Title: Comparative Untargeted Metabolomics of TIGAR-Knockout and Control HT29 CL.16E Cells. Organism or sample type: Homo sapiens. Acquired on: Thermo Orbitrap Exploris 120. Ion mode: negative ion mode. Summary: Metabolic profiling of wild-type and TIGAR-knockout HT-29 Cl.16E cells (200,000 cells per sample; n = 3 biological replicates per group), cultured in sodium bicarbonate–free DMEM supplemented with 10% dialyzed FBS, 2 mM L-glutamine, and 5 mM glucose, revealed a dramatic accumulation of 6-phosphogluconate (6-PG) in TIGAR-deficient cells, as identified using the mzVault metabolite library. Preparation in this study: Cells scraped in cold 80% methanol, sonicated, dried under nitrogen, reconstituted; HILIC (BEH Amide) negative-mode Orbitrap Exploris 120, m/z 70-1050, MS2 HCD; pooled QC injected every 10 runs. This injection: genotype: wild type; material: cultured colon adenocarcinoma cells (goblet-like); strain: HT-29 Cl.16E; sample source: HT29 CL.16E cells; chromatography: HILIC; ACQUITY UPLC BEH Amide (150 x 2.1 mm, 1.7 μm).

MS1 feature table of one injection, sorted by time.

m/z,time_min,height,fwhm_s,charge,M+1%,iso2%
162.9581,9.15,2.3e6,1,-,-,-
160.9114,9.17,1.2e6,4,-,-,-
112.0517,9.17,7.8e5,14,-,-,-
121.0295,9.18,9.8e5,15,-,-,-
194.9059,9.19,1.9e6,13,-,-,-
160.9114,9.20,1.3e6,2,-,-,-
208.0648,9.22,4.3e5,1,-,-,-
162.9577,9.24,1.7e6,1,-,-,-
202.0788,9.24,1.0e6,42,-,-,-
165.0193,9.26,1.3e6,8,-,-,-
112.9611,9.30,1.1e6,4,-,-,-
116.9286,9.30,4.2e6,13,-,-,-
165.0193,9.31,1.3e6,2,-,-,-
208.0649,9.31,5.9e5,8,-,-,-
154.9474,9.34,4.1e6,2,-,-,-
165.0193,9.34,1.3e6,3,-,-,-
160.9115,9.34,1.7e6,12,-,-,-
95.9761,9.37,8.7e5,13,-,-,-
165.0193,9.40,1.4e6,3,-,-,-
160.9114,9.41,1.7e6,1,-,-,-
183.9675,9.41,7.4e5,2,1,11,-
208.0649,9.42,5.7e5,27,-,-,-
154.9474,9.45,3.3e6,1,-,-,-
165.0193,9.46,1.3e6,3,-,-,-
160.9115,9.48,1.7e6,4,-,-,-
154.9474,9.49,3.5e6,3,-,-,-
160.9115,9.49,1.7e6,3,-,-,-
154.9474,9.52,3.1e6,3,-,-,-
95.9761,9.52,9.5e5,15,-,-,-
80.9651,9.52,4.7e5,43,-,-,-
183.9675,9.53,7.1e5,7,1,17,-
112.9611,9.54,8.2e5,5,-,-,-
160.9114,9.54,1.7e6,4,-,-,-
183.9675,9.56,7.1e5,3,-,-,-
154.9474,9.57,3.4e6,3,-,-,-
154.9474,9.61,3.0e6,1,-,-,-
160.9114,9.64,1.8e6,3,-,-,-
95.9761,9.66,8.5e5,3,-,-,-
160.9114,9.68,1.7e6,2,-,-,-
165.0193,9.70,1.4e6,5,-,-,-
95.9761,9.70,8.8e5,3,-,-,-
160.9115,9.71,1.7e6,4,-,-,-
154.9474,9.73,2.8e6,1,-,-,-
154.9474,9.78,2.9e6,4,-,-,-
160.9115,9.78,1.6e6,4,-,-,-
95.9761,9.78,8.2e5,9,-,-,-
183.9675,9.78,7.8e5,16,-,-,-
196.9943,9.81,1.6e6,1,-,-,-
160.9115,9.81,1.7e6,5,-,-,-
165.0193,9.86,1.3e6,12,-,-,-
196.9943,9.87,1.7e6,1,-,-,-
154.9474,9.89,2.8e6,7,-,-,-
196.9943,9.89,1.6e6,2,-,-,-
196.9943,9.94,1.7e6,2,-,-,-
112.9611,9.94,9.1e5,21,-,-,-
154.9474,9.95,2.8e6,3,-,-,-
160.9114,9.97,1.7e6,2,-,-,-
